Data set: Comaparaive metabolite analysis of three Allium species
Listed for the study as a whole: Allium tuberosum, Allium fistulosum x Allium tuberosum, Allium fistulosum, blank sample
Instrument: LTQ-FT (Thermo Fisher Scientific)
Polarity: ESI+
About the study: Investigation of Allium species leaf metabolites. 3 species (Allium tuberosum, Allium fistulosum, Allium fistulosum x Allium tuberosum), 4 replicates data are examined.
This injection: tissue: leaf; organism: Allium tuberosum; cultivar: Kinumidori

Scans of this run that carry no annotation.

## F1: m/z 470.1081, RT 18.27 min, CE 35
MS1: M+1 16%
|| m/z || RelativeIntensity ||
|| 177.094 || 9 ||
|| 211.022 || 4 ||
|| 251.117 || 75 ||
|| 283.062 || 4 ||
|| 306.092 || 14 ||
|| 340.934 || 82 ||
|| 380.058 || 100 ||
|| 395.027 || 7 ||
|| 452.131 || 7 ||

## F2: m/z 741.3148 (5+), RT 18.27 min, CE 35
|| m/z || RelativeIntensity ||
|| 725.489 || 32 ||
|| 727.073 || 57 ||
|| 729.039 || 95 ||
|| 880.852 || 31 ||
|| 881.830 || 32 ||
|| 883.486 || 35 ||
|| 885.340 || 33 ||
|| 885.988 || 100 ||
|| 889.946 || 37 ||
|| 893.917 || 66 ||
|| 897.919 || 44 ||
|| 898.566 || 82 ||
|| 901.374 || 49 ||
|| 908.756 || 54 ||

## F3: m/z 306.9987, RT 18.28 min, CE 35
|| m/z || RelativeIntensity ||
|| 191.067 || 100 ||
|| 261.154 || 4 ||
|| 266.045 || 13 ||
|| 279.175 || 7 ||
|| 289.036 || 35 ||
|| 297.781 || 8 ||

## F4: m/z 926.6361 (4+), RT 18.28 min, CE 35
|| m/z || RelativeIntensity ||
|| 875.567 || 41 ||
|| 882.407 || 29 ||
|| 889.359 || 87 ||
|| 893.838 || 100 ||
|| 898.141 || 47 ||
|| 910.978 || 77 ||
|| 912.875 || 31 ||
|| 1131.110 || 36 ||
|| 1136.756 || 93 ||
|| 1137.534 || 38 ||
|| 1177.002 || 38 ||
|| 1177.907 || 37 ||
|| 1196.896 || 60 ||
|| 1197.682 || 72 ||

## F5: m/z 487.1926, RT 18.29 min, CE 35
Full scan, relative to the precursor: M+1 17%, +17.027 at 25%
|| m/z || RelativeIntensity ||
|| 307.164 || 5 ||
|| 325.144 || 100 ||
|| 440.971 || 9 ||

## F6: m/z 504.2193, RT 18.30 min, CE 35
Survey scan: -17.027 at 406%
|| m/z || RelativeIntensity ||
|| 271.119 || 11 ||
|| 324.357 || 18 ||
|| 325.176 || 29 ||
|| 337.063 || 13 ||
|| 342.081 || 13 ||
|| 372.242 || 18 ||
|| 438.149 || 12 ||
|| 443.287 || 13 ||
|| 482.862 || 11 ||
|| 486.184 || 100 ||
|| 486.969 || 24 ||
|| 489.711 || 15 ||
|| 494.580 || 12 ||
|| 495.290 || 30 ||

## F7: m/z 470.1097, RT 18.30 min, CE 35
|| m/z || RelativeIntensity ||
|| 177.057 || 15 ||
|| 211.109 || 5 ||
|| 251.038 || 84 ||
|| 306.057 || 24 ||
|| 308.117 || 7 ||
|| 340.962 || 99 ||
|| 380.149 || 100 ||
|| 395.015 || 9 ||
|| 412.075 || 6 ||
|| 452.133 || 8 ||

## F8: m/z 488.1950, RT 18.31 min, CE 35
|| m/z || RelativeIntensity ||
|| 162.074 || 7 ||
|| 179.061 || 25 ||
|| 308.094 || 45 ||
|| 325.134 || 41 ||
|| 326.244 || 100 ||
|| 379.258 || 5 ||
|| 398.039 || 8 ||
|| 407.047 || 6 ||
|| 413.137 || 7 ||
|| 423.786 || 4 ||
|| 441.938 || 20 ||
|| 444.067 || 4 ||
|| 469.963 || 30 ||
|| 471.293 || 6 ||

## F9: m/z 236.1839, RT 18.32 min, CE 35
|| m/z || RelativeIntensity ||
|| 86.095 || 100 ||
|| 87.093 || 55 ||
|| 166.136 || 29 ||

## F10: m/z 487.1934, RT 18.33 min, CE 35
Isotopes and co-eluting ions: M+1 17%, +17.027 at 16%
|| m/z || RelativeIntensity ||
|| 307.250 || 4 ||
|| 325.113 || 100 ||

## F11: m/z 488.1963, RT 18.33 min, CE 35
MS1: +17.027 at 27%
|| m/z || RelativeIntensity ||
|| 162.104 || 22 ||
|| 179.178 || 49 ||
|| 263.263 || 50 ||
|| 308.089 || 70 ||
|| 325.229 || 31 ||
|| 326.189 || 100 ||
|| 357.256 || 13 ||
|| 382.015 || 12 ||
|| 406.802 || 32 ||
|| 413.122 || 12 ||
|| 434.154 || 14 ||
|| 442.089 || 31 ||
|| 469.935 || 54 ||
|| 472.983 || 12 ||

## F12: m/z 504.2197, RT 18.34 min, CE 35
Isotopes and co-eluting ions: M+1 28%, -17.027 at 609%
|| m/z || RelativeIntensity ||
|| 261.038 || 14 ||
|| 325.093 || 15 ||
|| 342.368 || 19 ||
|| 384.151 || 28 ||
|| 403.172 || 15 ||
|| 408.469 || 15 ||
|| 413.741 || 13 ||
|| 428.456 || 11 ||
|| 458.162 || 17 ||
|| 459.358 || 21 ||
|| 467.516 || 11 ||
|| 486.187 || 100 ||
|| 487.058 || 21 ||
|| 495.549 || 11 ||

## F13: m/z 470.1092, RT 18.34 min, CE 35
|| m/z || RelativeIntensity ||
|| 177.005 || 16 ||
|| 211.106 || 5 ||
|| 251.066 || 74 ||
|| 283.000 || 6 ||
|| 305.365 || 4 ||
|| 306.043 || 23 ||
|| 308.285 || 4 ||
|| 340.926 || 100 ||
|| 380.038 || 93 ||
|| 395.080 || 7 ||
|| 452.061 || 6 ||

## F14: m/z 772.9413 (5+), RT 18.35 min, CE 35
|| m/z || RelativeIntensity ||
|| 748.383 || 51 ||
|| 749.236 || 56 ||
|| 750.655 || 60 ||
|| 752.260 || 37 ||
|| 753.403 || 27 ||
|| 754.187 || 100 ||
|| 755.067 || 74 ||
|| 756.724 || 37 ||
|| 757.845 || 77 ||
|| 758.818 || 32 ||
|| 760.396 || 93 ||
|| 763.616 || 35 ||
|| 914.562 || 34 ||
|| 918.430 || 53 ||

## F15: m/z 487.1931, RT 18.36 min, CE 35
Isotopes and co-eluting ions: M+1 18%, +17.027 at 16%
|| m/z || RelativeIntensity ||
|| 307.206 || 5 ||
|| 325.155 || 100 ||
|| 469.123 || 4 ||

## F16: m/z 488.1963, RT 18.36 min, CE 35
|| m/z || RelativeIntensity ||
|| 179.028 || 73 ||
|| 181.114 || 25 ||
|| 255.865 || 22 ||
|| 263.107 || 48 ||
|| 263.813 || 41 ||
|| 308.119 || 100 ||
|| 325.295 || 66 ||
|| 326.115 || 100 ||
|| 398.897 || 43 ||
|| 424.277 || 24 ||
|| 441.878 || 49 ||
|| 469.666 || 39 ||
|| 470.301 || 49 ||
|| 471.244 || 19 ||

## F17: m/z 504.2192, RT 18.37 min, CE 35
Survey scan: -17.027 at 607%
|| m/z || RelativeIntensity ||
|| 325.117 || 45 ||
|| 341.930 || 30 ||
|| 384.127 || 16 ||
|| 413.708 || 28 ||
|| 418.167 || 20 ||
|| 457.900 || 62 ||
|| 458.838 || 24 ||
|| 468.129 || 37 ||
|| 476.111 || 16 ||
|| 485.303 || 35 ||
|| 486.175 || 100 ||
|| 486.830 || 30 ||
|| 487.669 || 19 ||
|| 495.153 || 66 ||

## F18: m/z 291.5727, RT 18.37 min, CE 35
|| m/z || RelativeIntensity ||
|| 162.142 || 6 ||
|| 205.046 || 8 ||
|| 228.186 || 8 ||
|| 231.229 || 9 ||
|| 243.163 || 8 ||
|| 245.056 || 28 ||
|| 246.155 || 13 ||
|| 255.185 || 10 ||
|| 261.189 || 14 ||
|| 263.127 || 14 ||
|| 273.169 || 100 ||
|| 274.220 || 46 ||
|| 275.207 || 7 ||
|| 276.003 || 9 ||

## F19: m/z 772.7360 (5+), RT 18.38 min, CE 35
|| m/z || RelativeIntensity ||
|| 745.192 || 19 ||
|| 746.902 || 19 ||
|| 749.046 || 29 ||
|| 750.618 || 58 ||
|| 752.507 || 24 ||
|| 754.141 || 100 ||
|| 755.025 || 18 ||
|| 757.169 || 39 ||
|| 758.090 || 47 ||
|| 759.981 || 18 ||
|| 760.624 || 24 ||
|| 762.205 || 31 ||
|| 914.125 || 31 ||
|| 918.603 || 47 ||

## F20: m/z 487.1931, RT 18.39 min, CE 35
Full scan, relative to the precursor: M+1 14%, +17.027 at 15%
|| m/z || RelativeIntensity ||
|| 263.315 || 7 ||
|| 307.166 || 5 ||
|| 325.144 || 100 ||
|| 366.153 || 6 ||
|| 468.977 || 7 ||

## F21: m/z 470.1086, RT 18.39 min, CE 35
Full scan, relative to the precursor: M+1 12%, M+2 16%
|| m/z || RelativeIntensity ||
|| 177.120 || 14 ||
|| 251.130 || 74 ||
|| 283.023 || 6 ||
|| 306.131 || 23 ||
|| 340.896 || 94 ||
|| 380.074 || 100 ||
|| 394.982 || 7 ||
|| 452.140 || 4 ||

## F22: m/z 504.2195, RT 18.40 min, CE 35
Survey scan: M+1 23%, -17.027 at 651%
|| m/z || RelativeIntensity ||
|| 325.223 || 28 ||
|| 342.083 || 16 ||
|| 405.679 || 15 ||
|| 410.886 || 21 ||
|| 429.048 || 16 ||
|| 457.864 || 19 ||
|| 459.698 || 22 ||
|| 460.399 || 20 ||
|| 486.155 || 100 ||
|| 486.948 || 30 ||
|| 488.154 || 15 ||
|| 489.324 || 21 ||
|| 491.555 || 16 ||
|| 494.809 || 15 ||

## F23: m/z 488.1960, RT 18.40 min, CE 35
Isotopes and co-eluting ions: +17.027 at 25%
|| m/z || RelativeIntensity ||
|| 179.165 || 18 ||
|| 260.243 || 15 ||
|| 307.942 || 30 ||
|| 325.258 || 28 ||
|| 326.244 || 100 ||
|| 342.127 || 14 ||
|| 367.258 || 12 ||
|| 399.188 || 24 ||
|| 424.338 || 14 ||
|| 441.912 || 24 ||
|| 451.799 || 12 ||
|| 470.000 || 86 ||
|| 472.764 || 16 ||
|| 478.888 || 16 ||

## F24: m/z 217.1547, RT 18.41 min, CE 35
|| m/z || RelativeIntensity ||
|| 88.115 || 34 ||
|| 171.169 || 9 ||
|| 200.110 || 100 ||

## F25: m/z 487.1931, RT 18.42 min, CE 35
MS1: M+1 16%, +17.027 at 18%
|| m/z || RelativeIntensity ||
|| 307.070 || 5 ||
|| 325.203 || 100 ||
|| 366.121 || 9 ||
|| 398.153 || 7 ||
|| 469.116 || 8 ||

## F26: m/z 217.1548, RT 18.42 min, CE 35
|| m/z || RelativeIntensity ||
|| 88.196 || 33 ||
|| 171.107 || 8 ||
|| 200.119 || 100 ||

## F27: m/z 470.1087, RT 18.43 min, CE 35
|| m/z || RelativeIntensity ||
|| 177.028 || 12 ||
|| 251.146 || 78 ||
|| 306.068 || 21 ||
|| 340.913 || 90 ||
|| 380.085 || 100 ||
|| 394.957 || 5 ||
|| 412.028 || 5 ||

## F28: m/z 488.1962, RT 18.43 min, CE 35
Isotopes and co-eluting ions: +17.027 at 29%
|| m/z || RelativeIntensity ||
|| 260.233 || 18 ||
|| 308.178 || 26 ||
|| 325.042 || 37 ||
|| 326.302 || 91 ||
|| 342.194 || 15 ||
|| 366.293 || 18 ||
|| 367.169 || 27 ||
|| 398.267 || 23 ||
|| 399.179 || 43 ||
|| 406.978 || 24 ||
|| 442.161 || 23 ||
|| 443.510 || 11 ||
|| 456.929 || 11 ||
|| 470.104 || 100 ||

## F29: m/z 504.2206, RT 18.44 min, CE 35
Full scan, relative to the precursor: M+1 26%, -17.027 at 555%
|| m/z || RelativeIntensity ||
|| 342.340 || 48 ||
|| 345.846 || 14 ||
|| 383.365 || 12 ||
|| 414.317 || 24 ||
|| 442.257 || 14 ||
|| 456.186 || 15 ||
|| 458.526 || 33 ||
|| 460.494 || 13 ||
|| 462.175 || 15 ||
|| 468.213 || 29 ||
|| 474.236 || 21 ||
|| 486.075 || 100 ||
|| 487.074 || 30 ||
|| 488.233 || 21 ||

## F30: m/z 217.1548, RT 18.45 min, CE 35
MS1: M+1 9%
|| m/z || RelativeIntensity ||
|| 88.102 || 36 ||
|| 171.089 || 10 ||
|| 200.157 || 100 ||

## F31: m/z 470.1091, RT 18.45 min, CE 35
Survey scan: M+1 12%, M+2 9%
|| m/z || RelativeIntensity ||
|| 177.158 || 10 ||
|| 211.067 || 4 ||
|| 251.075 || 66 ||
|| 283.043 || 4 ||
|| 306.032 || 17 ||
|| 340.864 || 75 ||
|| 380.092 || 100 ||
|| 394.995 || 5 ||

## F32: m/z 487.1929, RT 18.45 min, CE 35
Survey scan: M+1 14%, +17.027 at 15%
|| m/z || RelativeIntensity ||
|| 207.172 || 5 ||
|| 325.156 || 100 ||
|| 348.195 || 8 ||
|| 366.148 || 48 ||
|| 397.133 || 8 ||
|| 398.136 || 43 ||
|| 399.055 || 8 ||
|| 422.876 || 14 ||
|| 423.956 || 6 ||
|| 441.003 || 62 ||
|| 469.023 || 61 ||
|| 470.132 || 5 ||
|| 471.977 || 7 ||
|| 477.462 || 5 ||

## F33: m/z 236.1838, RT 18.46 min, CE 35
|| m/z || RelativeIntensity ||
|| 151.101 || 11 ||
|| 166.080 || 100 ||

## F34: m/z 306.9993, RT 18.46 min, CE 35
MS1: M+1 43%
|| m/z || RelativeIntensity ||
|| 187.089 || 6 ||
|| 191.106 || 100 ||
|| 210.189 || 6 ||
|| 246.246 || 7 ||
|| 247.088 || 7 ||
|| 249.029 || 6 ||
|| 260.292 || 6 ||
|| 263.105 || 11 ||
|| 266.041 || 15 ||
|| 270.108 || 12 ||
|| 271.140 || 10 ||
|| 278.085 || 6 ||
|| 288.106 || 26 ||
|| 289.100 || 41 ||

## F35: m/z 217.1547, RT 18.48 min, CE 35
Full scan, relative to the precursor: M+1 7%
|| m/z || RelativeIntensity ||
|| 88.198 || 36 ||
|| 171.168 || 10 ||
|| 200.136 || 100 ||

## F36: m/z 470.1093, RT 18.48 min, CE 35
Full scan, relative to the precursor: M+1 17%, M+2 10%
|| m/z || RelativeIntensity ||
|| 177.165 || 8 ||
|| 251.164 || 64 ||
|| 306.147 || 13 ||
|| 340.954 || 70 ||
|| 380.060 || 100 ||
|| 395.156 || 5 ||

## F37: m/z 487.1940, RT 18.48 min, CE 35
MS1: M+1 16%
|| m/z || RelativeIntensity ||
|| 207.241 || 4 ||
|| 325.254 || 43 ||
|| 348.213 || 8 ||
|| 366.144 || 52 ||
|| 380.184 || 4 ||
|| 397.258 || 6 ||
|| 398.169 || 44 ||
|| 406.259 || 5 ||
|| 422.784 || 28 ||
|| 440.896 || 100 ||
|| 451.285 || 4 ||
|| 456.208 || 5 ||
|| 468.385 || 8 ||
|| 469.046 || 71 ||

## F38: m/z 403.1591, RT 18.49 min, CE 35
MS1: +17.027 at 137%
|| m/z || RelativeIntensity ||
|| 146.030 || 13 ||
|| 147.152 || 11 ||
|| 192.892 || 13 ||
|| 283.001 || 34 ||
|| 289.141 || 45 ||
|| 329.228 || 10 ||
|| 345.067 || 14 ||
|| 347.053 || 20 ||
|| 357.109 || 26 ||
|| 367.250 || 12 ||
|| 375.305 || 19 ||
|| 385.165 || 100 ||
|| 387.110 || 16 ||
|| 387.824 || 13 ||

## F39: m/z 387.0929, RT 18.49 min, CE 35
|| m/z || RelativeIntensity ||
|| 177.178 || 13 ||
|| 256.981 || 35 ||
|| 257.941 || 48 ||
|| 338.906 || 20 ||
|| 340.012 || 24 ||
|| 343.066 || 31 ||
|| 350.893 || 90 ||
|| 352.946 || 11 ||
|| 354.020 || 89 ||
|| 355.971 || 56 ||
|| 368.204 || 23 ||
|| 368.956 || 94 ||
|| 371.354 || 42 ||
|| 372.049 || 100 ||

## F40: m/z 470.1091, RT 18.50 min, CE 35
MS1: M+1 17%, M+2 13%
|| m/z || RelativeIntensity ||
|| 177.040 || 10 ||
|| 251.009 || 69 ||
|| 305.960 || 16 ||
|| 340.916 || 75 ||
|| 380.065 || 100 ||
|| 395.094 || 5 ||
|| 452.027 || 4 ||

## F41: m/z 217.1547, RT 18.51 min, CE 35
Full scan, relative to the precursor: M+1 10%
|| m/z || RelativeIntensity ||
|| 88.141 || 34 ||
|| 171.131 || 8 ||
|| 200.133 || 100 ||

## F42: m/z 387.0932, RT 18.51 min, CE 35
|| m/z || RelativeIntensity ||
|| 177.160 || 18 ||
|| 257.112 || 29 ||
|| 258.106 || 22 ||
|| 312.052 || 10 ||
|| 338.845 || 14 ||
|| 340.016 || 13 ||
|| 343.126 || 32 ||
|| 350.981 || 66 ||
|| 353.257 || 15 ||
|| 354.087 || 86 ||
|| 355.880 || 48 ||
|| 368.724 || 100 ||
|| 371.122 || 33 ||
|| 371.941 || 100 ||

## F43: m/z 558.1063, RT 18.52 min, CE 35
|| m/z || RelativeIntensity ||
|| 321.055 || 84 ||
|| 339.098 || 70 ||
|| 380.269 || 9 ||
|| 393.101 || 14 ||
|| 424.944 || 8 ||
|| 429.031 || 100 ||
|| 456.188 || 9 ||
|| 462.216 || 33 ||
|| 468.042 || 59 ||
|| 469.092 || 16 ||
|| 470.891 || 10 ||
|| 482.990 || 27 ||
|| 540.073 || 10 ||
|| 546.774 || 16 ||

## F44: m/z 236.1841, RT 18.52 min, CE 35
|| m/z || RelativeIntensity ||
|| 151.068 || 7 ||
|| 166.114 || 100 ||
|| 221.108 || 4 ||

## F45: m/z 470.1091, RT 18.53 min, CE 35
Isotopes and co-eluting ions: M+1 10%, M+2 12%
|| m/z || RelativeIntensity ||
|| 177.068 || 10 ||
|| 211.084 || 6 ||
|| 251.083 || 71 ||
|| 283.004 || 6 ||
|| 306.180 || 19 ||
|| 340.947 || 85 ||
|| 380.101 || 100 ||
|| 395.037 || 6 ||
|| 452.114 || 4 ||

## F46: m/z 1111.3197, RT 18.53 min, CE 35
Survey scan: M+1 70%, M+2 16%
|| m/z || RelativeIntensity ||
|| 581.329 || 16 ||
|| 625.300 || 8 ||
|| 664.223 || 13 ||
|| 704.519 || 6 ||
|| 755.372 || 16 ||
|| 759.890 || 8 ||
|| 815.384 || 5 ||
|| 945.278 || 9 ||
|| 981.244 || 18 ||
|| 982.802 || 5 ||
|| 1057.178 || 100 ||
|| 1075.257 || 5 ||
|| 1092.971 || 33 ||

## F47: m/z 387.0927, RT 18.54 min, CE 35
|| m/z || RelativeIntensity ||
|| 177.144 || 26 ||
|| 256.945 || 13 ||
|| 257.988 || 14 ||
|| 339.062 || 17 ||
|| 340.034 || 12 ||
|| 343.110 || 32 ||
|| 350.957 || 93 ||
|| 352.920 || 12 ||
|| 353.995 || 78 ||
|| 355.796 || 54 ||
|| 368.384 || 33 ||
|| 369.065 || 67 ||
|| 371.375 || 40 ||
|| 372.029 || 100 ||

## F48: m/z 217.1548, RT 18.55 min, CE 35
|| m/z || RelativeIntensity ||
|| 88.125 || 35 ||
|| 171.151 || 9 ||
|| 200.138 || 100 ||

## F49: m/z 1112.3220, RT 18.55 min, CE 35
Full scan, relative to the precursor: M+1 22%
|| m/z || RelativeIntensity ||
|| 501.239 || 38 ||
|| 726.070 || 100 ||
|| 840.568 || 41 ||
|| 841.488 || 23 ||
|| 978.477 || 22 ||
|| 1002.314 || 34 ||
|| 1053.971 || 19 ||
|| 1093.832 || 27 ||

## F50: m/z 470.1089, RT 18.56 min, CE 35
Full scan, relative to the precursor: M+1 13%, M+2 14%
|| m/z || RelativeIntensity ||
|| 177.053 || 13 ||
|| 211.111 || 4 ||
|| 251.162 || 67 ||
|| 283.047 || 5 ||
|| 306.100 || 24 ||
|| 340.944 || 87 ||
|| 380.042 || 100 ||
|| 395.036 || 5 ||
|| 412.074 || 5 ||
|| 452.025 || 4 ||

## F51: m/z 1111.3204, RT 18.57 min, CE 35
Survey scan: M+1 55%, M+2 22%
|| m/z || RelativeIntensity ||
|| 436.183 || 13 ||
|| 881.301 || 7 ||
|| 903.710 || 14 ||
|| 932.440 || 38 ||
|| 948.158 || 19 ||
|| 1052.945 || 62 ||
|| 1053.699 || 54 ||
|| 1067.923 || 7 ||
|| 1079.614 || 11 ||
|| 1092.466 || 100 ||

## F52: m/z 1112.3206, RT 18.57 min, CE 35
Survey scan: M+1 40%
|| m/z || RelativeIntensity ||
|| 742.457 || 12 ||
|| 805.323 || 11 ||
|| 869.388 || 18 ||
|| 918.227 || 9 ||
|| 920.200 || 19 ||
|| 921.098 || 10 ||
|| 940.870 || 23 ||
|| 1037.637 || 22 ||
|| 1053.204 || 31 ||
|| 1053.984 || 24 ||
|| 1054.703 || 11 ||
|| 1076.636 || 10 ||
|| 1089.884 || 100 ||
|| 1095.109 || 12 ||

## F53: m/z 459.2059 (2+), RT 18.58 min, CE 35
|| m/z || RelativeIntensity ||
|| 182.134 || 11 ||
|| 185.147 || 23 ||
|| 259.081 || 14 ||
|| 367.146 || 15 ||
|| 368.784 || 32 ||
|| 407.109 || 12 ||
|| 415.604 || 35 ||
|| 416.315 || 15 ||
|| 427.690 || 11 ||
|| 436.410 || 61 ||
|| 450.609 || 100 ||
|| 451.325 || 15 ||
|| 552.095 || 20 ||
|| 733.092 || 21 ||

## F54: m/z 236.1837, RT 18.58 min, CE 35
|| m/z || RelativeIntensity ||
|| 86.083 || 100 ||
|| 87.100 || 63 ||
|| 166.183 || 26 ||

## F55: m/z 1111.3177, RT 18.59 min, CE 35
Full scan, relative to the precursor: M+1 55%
|| m/z || RelativeIntensity ||
|| 501.207 || 5 ||
|| 589.248 || 23 ||
|| 885.519 || 5 ||
|| 908.639 || 43 ||
|| 1048.341 || 16 ||
|| 1050.184 || 20 ||
|| 1051.811 || 5 ||
|| 1052.878 || 13 ||
|| 1053.619 || 33 ||
|| 1056.993 || 100 ||
|| 1082.729 || 22 ||
|| 1093.032 || 9 ||

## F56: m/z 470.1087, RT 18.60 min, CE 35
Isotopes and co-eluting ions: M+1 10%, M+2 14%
|| m/z || RelativeIntensity ||
|| 177.104 || 14 ||
|| 211.001 || 4 ||
|| 251.117 || 74 ||
|| 283.032 || 5 ||
|| 306.015 || 28 ||
|| 340.966 || 93 ||
|| 380.027 || 100 ||
|| 395.170 || 5 ||
|| 412.043 || 4 ||
|| 452.097 || 6 ||

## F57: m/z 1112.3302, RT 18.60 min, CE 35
|| m/z || RelativeIntensity ||
|| 787.474 || 56 ||
|| 813.724 || 63 ||
|| 869.125 || 13 ||
|| 871.519 || 40 ||
|| 940.711 || 25 ||
|| 1036.774 || 64 ||
|| 1053.598 || 100 ||
|| 1093.649 || 16 ||

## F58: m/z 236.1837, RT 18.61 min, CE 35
|| m/z || RelativeIntensity ||
|| 86.075 || 100 ||
|| 166.128 || 26 ||

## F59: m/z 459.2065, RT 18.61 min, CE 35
|| m/z || RelativeIntensity ||
|| 146.139 || 8 ||
|| 157.179 || 14 ||
|| 182.083 || 22 ||
|| 185.096 || 40 ||
|| 259.161 || 22 ||
|| 286.059 || 15 ||
|| 367.225 || 46 ||
|| 368.809 || 37 ||
|| 407.124 || 17 ||
|| 414.762 || 9 ||
|| 415.775 || 88 ||
|| 436.285 || 100 ||
|| 441.263 || 7 ||
|| 451.355 || 24 ||

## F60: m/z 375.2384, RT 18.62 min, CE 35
|| m/z || RelativeIntensity ||
|| 177.155 || 5 ||
|| 213.055 || 10 ||
|| 308.037 || 100 ||
|| 309.185 || 5 ||
|| 357.153 || 32 ||
|| 359.401 || 8 ||

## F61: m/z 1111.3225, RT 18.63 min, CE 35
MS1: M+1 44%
|| m/z || RelativeIntensity ||
|| 604.447 || 7 ||
|| 779.272 || 50 ||
|| 792.237 || 19 ||
|| 868.796 || 17 ||
|| 912.882 || 5 ||
|| 996.549 || 33 ||
|| 1039.597 || 6 ||
|| 1047.578 || 40 ||
|| 1049.077 || 15 ||
|| 1052.467 || 100 ||
|| 1053.722 || 13 ||
|| 1092.729 || 12 ||

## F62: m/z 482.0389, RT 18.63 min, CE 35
|| m/z || RelativeIntensity ||
|| 251.141 || 5 ||
|| 319.113 || 5 ||
|| 331.123 || 9 ||
|| 350.092 || 10 ||
|| 379.102 || 11 ||
|| 423.000 || 16 ||
|| 435.961 || 7 ||
|| 440.464 || 23 ||
|| 441.087 || 100 ||
|| 445.858 || 13 ||
|| 463.296 || 22 ||
|| 464.032 || 43 ||

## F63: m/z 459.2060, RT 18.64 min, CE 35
|| m/z || RelativeIntensity ||
|| 157.141 || 9 ||
|| 182.080 || 9 ||
|| 185.116 || 23 ||
|| 259.216 || 10 ||
|| 327.202 || 10 ||
|| 330.134 || 9 ||
|| 367.162 || 14 ||
|| 368.863 || 28 ||
|| 407.145 || 10 ||
|| 415.674 || 36 ||
|| 416.307 || 9 ||
|| 436.404 || 52 ||
|| 450.653 || 100 ||
|| 451.283 || 16 ||

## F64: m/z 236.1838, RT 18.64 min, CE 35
|| m/z || RelativeIntensity ||
|| 86.082 || 100 ||
|| 87.101 || 57 ||
|| 166.152 || 28 ||

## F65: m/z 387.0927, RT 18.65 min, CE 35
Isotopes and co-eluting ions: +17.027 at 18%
|| m/z || RelativeIntensity ||
|| 167.189 || 28 ||
|| 177.208 || 20 ||
|| 211.064 || 8 ||
|| 338.924 || 11 ||
|| 339.934 || 12 ||
|| 343.082 || 11 ||
|| 351.026 || 60 ||
|| 353.077 || 10 ||
|| 353.981 || 67 ||
|| 355.064 || 11 ||
|| 355.966 || 46 ||
|| 368.729 || 81 ||
|| 370.865 || 19 ||
|| 371.913 || 100 ||

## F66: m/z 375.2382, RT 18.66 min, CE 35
|| m/z || RelativeIntensity ||
|| 213.135 || 6 ||
|| 308.066 || 100 ||
|| 319.177 || 4 ||
|| 329.143 || 7 ||
|| 347.106 || 5 ||
|| 357.123 || 18 ||
|| 359.075 || 7 ||

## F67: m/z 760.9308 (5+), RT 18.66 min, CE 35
|| m/z || RelativeIntensity ||
|| 728.211 || 36 ||
|| 731.611 || 100 ||
|| 735.084 || 50 ||
|| 747.066 || 40 ||
|| 748.631 || 35 ||
|| 749.282 || 61 ||
|| 750.640 || 61 ||
|| 901.990 || 32 ||
|| 910.299 || 33 ||
|| 914.056 || 36 ||
|| 914.716 || 60 ||
|| 918.314 || 70 ||
|| 919.119 || 53 ||
|| 922.942 || 66 ||

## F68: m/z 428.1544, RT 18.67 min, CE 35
|| m/z || RelativeIntensity ||
|| 133.955 || 17 ||
|| 194.978 || 20 ||
|| 253.838 || 17 ||
|| 266.041 || 49 ||
|| 307.263 || 14 ||
|| 308.190 || 16 ||
|| 322.050 || 14 ||
|| 357.423 || 15 ||
|| 366.973 || 30 ||
|| 384.168 || 18 ||
|| 397.165 || 17 ||
|| 409.418 || 31 ||
|| 410.110 || 100 ||
|| 412.076 || 31 ||

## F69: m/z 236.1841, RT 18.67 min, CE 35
|| m/z || RelativeIntensity ||
|| 86.118 || 100 ||
|| 87.100 || 51 ||
|| 166.134 || 25 ||

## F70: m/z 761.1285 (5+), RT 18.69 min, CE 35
|| m/z || RelativeIntensity ||
|| 728.463 || 19 ||
|| 731.679 || 100 ||
|| 735.403 || 53 ||
|| 738.929 || 20 ||
|| 745.724 || 28 ||
|| 747.273 || 20 ||
|| 748.565 || 52 ||
|| 749.303 || 44 ||
|| 750.837 || 58 ||
|| 752.155 || 31 ||
|| 914.211 || 62 ||
|| 918.408 || 31 ||
|| 919.042 || 62 ||
|| 923.088 || 27 ||

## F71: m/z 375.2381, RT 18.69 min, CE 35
|| m/z || RelativeIntensity ||
|| 164.170 || 5 ||
|| 261.091 || 11 ||
|| 308.095 || 100 ||
|| 315.042 || 5 ||
|| 328.961 || 6 ||
|| 346.923 || 6 ||
|| 356.656 || 8 ||
|| 357.329 || 20 ||
|| 358.932 || 4 ||
|| 365.984 || 11 ||

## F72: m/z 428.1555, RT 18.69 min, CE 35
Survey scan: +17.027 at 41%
|| m/z || RelativeIntensity ||
|| 133.968 || 53 ||
|| 176.102 || 35 ||
|| 266.152 || 90 ||
|| 312.112 || 52 ||
|| 320.003 || 18 ||
|| 361.200 || 22 ||
|| 382.301 || 27 ||
|| 383.744 || 19 ||
|| 395.300 || 22 ||
|| 404.759 || 34 ||
|| 409.463 || 29 ||
|| 410.084 || 100 ||
|| 411.905 || 99 ||
|| 413.162 || 21 ||

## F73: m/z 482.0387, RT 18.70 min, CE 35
|| m/z || RelativeIntensity ||
|| 161.045 || 4 ||
|| 319.100 || 4 ||
|| 349.039 || 8 ||
|| 349.961 || 14 ||
|| 378.967 || 12 ||
|| 423.009 || 15 ||
|| 435.868 || 6 ||
|| 440.854 || 100 ||
|| 445.359 || 4 ||
|| 445.970 || 8 ||
|| 458.134 || 5 ||
|| 463.179 || 21 ||
|| 463.905 || 36 ||

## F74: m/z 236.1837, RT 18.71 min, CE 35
|| m/z || RelativeIntensity ||
|| 86.080 || 100 ||
|| 166.100 || 22 ||

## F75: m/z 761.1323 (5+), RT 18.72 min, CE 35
|| m/z || RelativeIntensity ||
|| 731.608 || 100 ||
|| 734.820 || 27 ||
|| 735.555 || 31 ||
|| 738.735 || 20 ||
|| 745.563 || 21 ||
|| 747.282 || 25 ||
|| 748.914 || 69 ||
|| 750.715 || 58 ||
|| 909.867 || 20 ||
|| 913.823 || 24 ||
|| 914.532 || 39 ||
|| 918.317 || 32 ||
|| 918.955 || 56 ||
|| 923.116 || 22 ||

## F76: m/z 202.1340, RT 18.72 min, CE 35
|| m/z || RelativeIntensity ||
|| 129.976 || 16 ||
|| 145.949 || 36 ||
|| 155.953 || 63 ||
|| 157.953 || 30 ||
|| 159.018 || 24 ||
|| 160.144 || 15 ||
|| 161.063 || 15 ||
|| 165.945 || 20 ||
|| 167.089 || 13 ||
|| 174.024 || 100 ||
|| 175.010 || 19 ||
|| 181.136 || 41 ||
|| 184.110 || 50 ||
|| 189.984 || 37 ||

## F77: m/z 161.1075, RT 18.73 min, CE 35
|| m/z || RelativeIntensity ||
|| 144.089 || 100 ||

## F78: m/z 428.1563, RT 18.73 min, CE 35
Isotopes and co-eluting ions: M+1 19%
|| m/z || RelativeIntensity ||
|| 134.115 || 38 ||
|| 175.893 || 21 ||
|| 229.241 || 20 ||
|| 266.092 || 72 ||
|| 269.237 || 17 ||
|| 312.164 || 21 ||
|| 315.154 || 20 ||
|| 322.281 || 34 ||
|| 382.151 || 35 ||
|| 384.140 || 21 ||
|| 386.093 || 17 ||
|| 409.989 || 94 ||
|| 412.095 || 100 ||
|| 412.834 || 26 ||

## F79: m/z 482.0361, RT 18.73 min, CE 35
|| m/z || RelativeIntensity ||
|| 319.028 || 12 ||
|| 349.027 || 13 ||
|| 350.136 || 20 ||
|| 378.868 || 12 ||
|| 417.745 || 5 ||
|| 422.866 || 20 ||
|| 440.402 || 15 ||
|| 441.031 || 100 ||
|| 445.750 || 12 ||
|| 458.490 || 5 ||
|| 463.108 || 19 ||
|| 463.923 || 42 ||

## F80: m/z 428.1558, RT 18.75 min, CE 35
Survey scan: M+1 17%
|| m/z || RelativeIntensity ||
|| 176.053 || 27 ||
|| 266.122 || 41 ||
|| 269.210 || 16 ||
|| 296.227 || 19 ||
|| 326.249 || 16 ||
|| 341.054 || 28 ||
|| 364.164 || 19 ||
|| 382.315 || 25 ||
|| 386.926 || 14 ||
|| 400.217 || 15 ||
|| 410.010 || 100 ||
|| 410.788 || 15 ||
|| 411.908 || 25 ||
|| 417.741 || 22 ||

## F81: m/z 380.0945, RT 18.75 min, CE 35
|| m/z || RelativeIntensity ||
|| 209.091 || 8 ||
|| 251.090 || 79 ||
|| 304.971 || 9 ||
|| 311.950 || 100 ||

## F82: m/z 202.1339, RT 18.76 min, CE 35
|| m/z || RelativeIntensity ||
|| 129.939 || 28 ||
|| 138.037 || 21 ||
|| 145.996 || 27 ||
|| 156.047 || 67 ||
|| 158.023 || 19 ||
|| 160.149 || 12 ||
|| 166.083 || 18 ||
|| 174.030 || 100 ||
|| 175.174 || 24 ||
|| 179.136 || 13 ||
|| 181.171 || 61 ||
|| 184.115 || 57 ||
|| 189.944 || 12 ||
|| 192.815 || 42 ||

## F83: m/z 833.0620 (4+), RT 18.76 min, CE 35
|| m/z || RelativeIntensity ||
|| 804.897 || 47 ||
|| 817.137 || 68 ||
|| 821.769 || 52 ||
|| 1014.007 || 32 ||
|| 1020.342 || 42 ||
|| 1023.001 || 52 ||
|| 1028.741 || 74 ||
|| 1029.413 || 100 ||
|| 1066.711 || 72 ||
|| 1067.547 || 27 ||
|| 1072.227 || 63 ||
|| 1072.939 || 84 ||
|| 1077.899 || 59 ||
|| 1078.576 || 49 ||

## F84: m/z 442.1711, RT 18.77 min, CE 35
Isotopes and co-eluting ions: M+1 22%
|| m/z || RelativeIntensity ||
|| 279.052 || 7 ||
|| 280.136 || 18 ||
|| 295.159 || 8 ||
|| 326.005 || 21 ||
|| 334.653 || 7 ||
|| 358.308 || 8 ||
|| 367.670 || 7 ||
|| 382.313 || 7 ||
|| 383.280 || 9 ||
|| 398.198 || 17 ||
|| 405.817 || 29 ||
|| 423.348 || 28 ||
|| 423.997 || 100 ||
|| 427.025 || 41 ||

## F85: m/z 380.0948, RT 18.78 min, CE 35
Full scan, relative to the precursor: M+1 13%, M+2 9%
|| m/z || RelativeIntensity ||
|| 177.079 || 5 ||
|| 209.021 || 13 ||
|| 234.015 || 4 ||
|| 251.013 || 100 ||
|| 305.035 || 12 ||
|| 312.063 || 24 ||

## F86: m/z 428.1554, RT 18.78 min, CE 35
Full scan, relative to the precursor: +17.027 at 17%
|| m/z || RelativeIntensity ||
|| 134.120 || 32 ||
|| 176.132 || 38 ||
|| 230.126 || 24 ||
|| 266.033 || 79 ||
|| 268.974 || 22 ||
|| 311.958 || 21 ||
|| 384.178 || 21 ||
|| 392.229 || 24 ||
|| 395.771 || 25 ||
|| 406.889 || 32 ||
|| 410.181 || 100 ||
|| 411.990 || 85 ||
|| 413.201 || 22 ||
|| 414.129 || 26 ||

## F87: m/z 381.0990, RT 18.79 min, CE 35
|| m/z || RelativeIntensity ||
|| 177.044 || 4 ||
|| 209.003 || 12 ||
|| 210.086 || 11 ||
|| 235.049 || 4 ||
|| 251.076 || 68 ||
|| 252.011 || 100 ||
|| 305.162 || 5 ||
|| 306.065 || 12 ||
|| 312.952 || 20 ||
|| 363.084 || 4 ||

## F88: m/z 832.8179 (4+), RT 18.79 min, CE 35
|| m/z || RelativeIntensity ||
|| 793.510 || 22 ||
|| 815.001 || 22 ||
|| 817.433 || 55 ||
|| 821.977 || 66 ||
|| 1020.480 || 25 ||
|| 1023.268 || 45 ||
|| 1029.032 || 100 ||
|| 1030.080 || 38 ||
|| 1061.002 || 21 ||
|| 1066.476 || 36 ||
|| 1067.212 || 58 ||
|| 1072.726 || 64 ||
|| 1077.997 || 47 ||
|| 1078.815 || 21 ||

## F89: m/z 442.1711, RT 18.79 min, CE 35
|| m/z || RelativeIntensity ||
|| 280.139 || 9 ||
|| 309.858 || 7 ||
|| 313.182 || 5 ||
|| 322.166 || 6 ||
|| 324.165 || 5 ||
|| 326.182 || 9 ||
|| 328.038 || 5 ||
|| 398.479 || 9 ||
|| 401.190 || 6 ||
|| 405.982 || 24 ||
|| 423.834 || 100 ||
|| 426.101 || 6 ||
|| 427.130 || 34 ||

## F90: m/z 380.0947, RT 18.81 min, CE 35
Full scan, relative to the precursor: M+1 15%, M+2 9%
|| m/z || RelativeIntensity ||
|| 177.072 || 5 ||
|| 209.062 || 12 ||
|| 233.900 || 5 ||
|| 251.053 || 100 ||
|| 305.055 || 11 ||
|| 311.991 || 8 ||

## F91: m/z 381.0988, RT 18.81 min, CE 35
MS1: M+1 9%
|| m/z || RelativeIntensity ||
|| 209.002 || 10 ||
|| 210.116 || 8 ||
|| 233.952 || 4 ||
|| 234.963 || 5 ||
|| 251.087 || 64 ||
|| 252.047 || 100 ||
|| 305.130 || 5 ||
|| 306.045 || 17 ||
|| 312.966 || 8 ||
|| 363.038 || 4 ||
